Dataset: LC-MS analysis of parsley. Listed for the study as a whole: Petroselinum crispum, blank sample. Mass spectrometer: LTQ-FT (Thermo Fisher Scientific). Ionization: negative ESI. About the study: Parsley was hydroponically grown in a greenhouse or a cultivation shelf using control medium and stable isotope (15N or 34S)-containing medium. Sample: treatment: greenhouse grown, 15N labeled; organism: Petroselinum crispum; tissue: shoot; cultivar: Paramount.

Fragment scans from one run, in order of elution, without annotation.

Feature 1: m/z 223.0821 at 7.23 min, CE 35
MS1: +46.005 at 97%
163.094: 100

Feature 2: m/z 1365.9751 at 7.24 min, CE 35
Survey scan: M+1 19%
1205.707: 100,
1346.071: 5

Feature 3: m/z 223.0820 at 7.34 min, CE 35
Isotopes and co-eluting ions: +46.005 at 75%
163.076: 100

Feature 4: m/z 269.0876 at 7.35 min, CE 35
149.054: 16,
151.038: 12,
159.032: 6,
181.130: 9,
182.988: 17,
197.011: 7,
201.196: 33,
222.949: 100,
224.974: 64,
226.077: 11,
227.142: 12,
241.039: 4,
251.101: 21,
254.062: 4

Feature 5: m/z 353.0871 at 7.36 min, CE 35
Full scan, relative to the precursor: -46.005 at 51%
163.110: 5,
190.992: 4,
218.983: 4,
262.916: 100,
264.775: 14,
280.924: 5,
307.082: 83,
309.053: 25,
311.072: 4,
334.960: 5

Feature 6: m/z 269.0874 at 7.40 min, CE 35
149.038: 23,
150.117: 5,
151.110: 11,
159.123: 4,
183.184: 9,
197.161: 7,
201.105: 11,
223.019: 100,
223.930: 4,
225.086: 70,
226.132: 7,
227.033: 8,
250.940: 19

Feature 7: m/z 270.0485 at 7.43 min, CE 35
119.962: 7,
149.098: 11,
150.004: 9,
151.139: 8,
155.175: 11,
183.172: 24,
185.007: 6,
200.927: 36,
202.143: 7,
223.923: 57,
226.141: 100,
227.098: 5,
228.148: 20,
242.083: 6

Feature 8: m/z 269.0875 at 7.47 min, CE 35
149.007: 22,
151.043: 11,
180.984: 9,
183.034: 6,
197.123: 5,
201.115: 17,
223.080: 81,
225.023: 100,
226.148: 16,
227.153: 11,
250.867: 12

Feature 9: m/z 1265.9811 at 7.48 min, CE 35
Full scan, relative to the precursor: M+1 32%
905.751: 4,
1006.123: 4,
1105.888: 100

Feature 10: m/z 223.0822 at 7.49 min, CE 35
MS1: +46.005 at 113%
163.008: 15,
164.957: 10,
178.946: 100,
180.980: 53,
197.212: 6,
206.972: 34,
209.025: 12

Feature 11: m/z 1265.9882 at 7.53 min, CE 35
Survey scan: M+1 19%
1105.991: 100

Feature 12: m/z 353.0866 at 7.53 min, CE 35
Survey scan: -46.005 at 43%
191.002: 10,
262.917: 80,
264.998: 20,
267.036: 6,
280.782: 9,
307.044: 100,
308.936: 29,
311.293: 6,
324.824: 5,
334.815: 6

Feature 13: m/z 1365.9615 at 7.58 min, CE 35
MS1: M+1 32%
1006.017: 20,
1205.977: 100

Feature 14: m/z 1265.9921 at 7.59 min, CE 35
1105.991: 100,
1197.886: 11

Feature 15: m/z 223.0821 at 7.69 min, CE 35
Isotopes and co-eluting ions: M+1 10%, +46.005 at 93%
163.036: 100

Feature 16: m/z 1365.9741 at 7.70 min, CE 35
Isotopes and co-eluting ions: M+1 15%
1105.948: 89,
1205.889: 18,
1347.594: 100

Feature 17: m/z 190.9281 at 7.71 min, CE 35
84.971: 9,
127.000: 10,
146.927: 100,
173.066: 11

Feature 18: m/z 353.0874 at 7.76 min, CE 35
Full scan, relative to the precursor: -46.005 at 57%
191.031: 12,
218.756: 11,
262.912: 100,
264.986: 24,
307.105: 66,
308.920: 22,
334.918: 5

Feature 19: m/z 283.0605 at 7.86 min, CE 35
236.924: 5,
268.157: 100

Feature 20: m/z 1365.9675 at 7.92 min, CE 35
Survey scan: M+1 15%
1206.038: 100,
1345.770: 5

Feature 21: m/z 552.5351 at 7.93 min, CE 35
311.086: 18,
363.715: 37,
373.832: 13,
461.431: 46,
479.049: 64,
487.471: 20,
494.847: 15,
506.080: 100,
508.789: 59,
533.703: 59,
543.875: 77

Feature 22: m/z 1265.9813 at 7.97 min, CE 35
1106.058: 100,
1175.642: 9

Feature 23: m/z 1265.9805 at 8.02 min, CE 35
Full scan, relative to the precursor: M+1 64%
905.469: 9,
1105.895: 100,
1106.513: 37,
1229.252: 33

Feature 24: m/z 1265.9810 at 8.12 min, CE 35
1006.140: 53,
1105.997: 100

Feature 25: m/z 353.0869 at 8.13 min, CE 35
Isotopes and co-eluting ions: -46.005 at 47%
146.881: 6,
261.196: 4,
262.862: 63,
264.832: 36,
306.999: 100,
307.696: 5,
309.060: 12,
335.146: 12

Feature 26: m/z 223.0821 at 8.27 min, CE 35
162.977: 100

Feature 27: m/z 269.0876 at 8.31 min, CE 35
148.985: 19,
151.018: 13,
181.018: 8,
182.962: 12,
201.078: 16,
213.183: 5,
223.004: 100,
225.167: 90,
226.087: 5,
227.120: 20,
250.955: 7

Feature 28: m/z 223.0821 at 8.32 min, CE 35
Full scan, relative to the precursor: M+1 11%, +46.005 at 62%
165.060: 14,
169.076: 5,
179.091: 100,
181.048: 7,
206.926: 21

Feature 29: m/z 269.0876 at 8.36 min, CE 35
149.069: 22,
151.096: 12,
159.044: 6,
176.057: 4,
201.141: 14,
207.266: 5,
223.103: 100,
225.030: 78,
226.197: 6,
227.201: 9,
241.051: 7,
251.102: 17

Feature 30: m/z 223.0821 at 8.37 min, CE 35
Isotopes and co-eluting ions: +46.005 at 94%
179.067: 100,
181.024: 15,
197.072: 6,
207.124: 30

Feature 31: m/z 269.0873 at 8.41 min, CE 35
149.039: 16,
151.006: 9,
159.101: 4,
197.163: 5,
201.156: 20,
223.083: 100,
225.020: 81,
226.164: 12,
226.980: 7,
241.127: 9,
250.897: 9,
269.085: 55

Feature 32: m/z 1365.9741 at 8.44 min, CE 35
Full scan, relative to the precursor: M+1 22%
1106.076: 27,
1205.991: 100

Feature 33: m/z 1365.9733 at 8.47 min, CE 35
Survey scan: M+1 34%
1006.279: 26,
1205.751: 100

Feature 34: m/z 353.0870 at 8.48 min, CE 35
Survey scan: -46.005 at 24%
165.030: 4,
259.005: 12,
262.780: 61,
264.962: 44,
279.202: 7,
307.030: 100,
309.012: 27,
310.249: 10,
334.902: 7

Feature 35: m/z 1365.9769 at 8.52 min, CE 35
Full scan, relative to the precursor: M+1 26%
1006.162: 31,
1205.576: 100,
1345.414: 11,
1351.866: 18

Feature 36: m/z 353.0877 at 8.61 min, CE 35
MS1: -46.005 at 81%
219.060: 5,
262.925: 91,
265.131: 20,
281.255: 5,
307.109: 100,
308.947: 35,
338.004: 5

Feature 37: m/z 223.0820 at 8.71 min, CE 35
163.029: 100

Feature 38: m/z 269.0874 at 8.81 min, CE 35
149.105: 16,
150.958: 18,
158.925: 5,
169.165: 6,
181.221: 10,
183.000: 6,
185.120: 4,
200.905: 34,
223.097: 100,
225.069: 84,
226.072: 7,
227.183: 8,
251.086: 24

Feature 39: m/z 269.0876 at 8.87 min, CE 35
148.989: 17,
151.038: 14,
181.092: 10,
182.977: 7,
197.068: 6,
201.164: 14,
222.923: 100,
225.182: 86,
226.230: 12,
227.055: 7,
241.228: 7,
251.108: 16

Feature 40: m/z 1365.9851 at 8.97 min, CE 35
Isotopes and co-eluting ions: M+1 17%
1105.852: 19,
1205.732: 100,
1321.673: 26,
1329.762: 82

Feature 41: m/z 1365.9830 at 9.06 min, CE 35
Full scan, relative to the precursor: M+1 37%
1105.997: 53,
1206.032: 100,
1337.172: 12

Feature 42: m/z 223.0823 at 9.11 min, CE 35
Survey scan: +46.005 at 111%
163.098: 100

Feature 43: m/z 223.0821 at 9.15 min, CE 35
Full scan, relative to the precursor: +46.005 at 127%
163.005: 100

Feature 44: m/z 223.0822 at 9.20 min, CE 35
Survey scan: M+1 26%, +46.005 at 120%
163.140: 100,
204.947: 5

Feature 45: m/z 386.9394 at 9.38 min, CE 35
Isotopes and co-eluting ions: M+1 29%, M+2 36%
273.018: 100

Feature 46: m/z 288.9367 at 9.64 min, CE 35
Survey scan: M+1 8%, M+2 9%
158.988: 10,
174.922: 100,
244.939: 26

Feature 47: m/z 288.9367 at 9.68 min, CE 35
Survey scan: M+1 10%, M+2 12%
159.071: 9,
174.911: 100,
245.003: 26

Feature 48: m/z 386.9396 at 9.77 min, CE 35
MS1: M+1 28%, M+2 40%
272.916: 100

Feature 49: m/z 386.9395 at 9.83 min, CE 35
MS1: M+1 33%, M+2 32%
272.985: 100

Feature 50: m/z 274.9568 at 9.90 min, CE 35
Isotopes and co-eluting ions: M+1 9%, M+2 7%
114.961: 5,
158.982: 100,
159.961: 48,
161.004: 63,
229.837: 20,
230.994: 32

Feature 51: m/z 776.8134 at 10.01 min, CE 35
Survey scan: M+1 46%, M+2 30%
418.876: 6,
532.862: 17,
548.874: 11,
662.741: 100

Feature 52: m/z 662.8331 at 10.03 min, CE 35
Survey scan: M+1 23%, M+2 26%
418.857: 15,
434.902: 5,
532.805: 10,
548.797: 100

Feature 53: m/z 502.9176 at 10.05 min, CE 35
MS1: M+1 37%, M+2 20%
273.032: 32,
274.073: 12,
274.939: 29,
386.890: 30,
387.905: 18,
388.991: 100

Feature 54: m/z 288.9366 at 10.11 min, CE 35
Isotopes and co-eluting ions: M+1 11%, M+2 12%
159.006: 9,
175.026: 100,
244.954: 25

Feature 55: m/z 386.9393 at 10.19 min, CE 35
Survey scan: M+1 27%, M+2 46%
273.020: 100

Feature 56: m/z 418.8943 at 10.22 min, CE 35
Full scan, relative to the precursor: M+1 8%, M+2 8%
289.047: 28,
305.060: 100

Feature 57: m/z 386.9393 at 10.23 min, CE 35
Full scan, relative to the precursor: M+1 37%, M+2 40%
272.933: 100

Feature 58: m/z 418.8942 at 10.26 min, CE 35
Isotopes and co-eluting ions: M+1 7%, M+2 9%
273.046: 5,
288.958: 30,
304.938: 100

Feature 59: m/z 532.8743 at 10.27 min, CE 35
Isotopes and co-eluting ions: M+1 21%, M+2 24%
288.922: 14,
304.977: 4,
402.939: 10,
418.850: 100

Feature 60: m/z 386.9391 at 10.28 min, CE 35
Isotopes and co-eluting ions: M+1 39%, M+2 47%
273.010: 100

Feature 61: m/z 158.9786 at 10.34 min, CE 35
114.912: 100,
130.943: 8

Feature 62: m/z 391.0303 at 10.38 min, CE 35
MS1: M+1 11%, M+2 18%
159.059: 8,
174.900: 100,
260.981: 14,
274.934: 13,
277.051: 58,
345.197: 35,
346.957: 9,
363.083: 6,
373.000: 19

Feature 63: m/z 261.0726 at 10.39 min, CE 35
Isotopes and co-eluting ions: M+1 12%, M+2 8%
215.144: 100,
217.015: 4,
232.987: 21
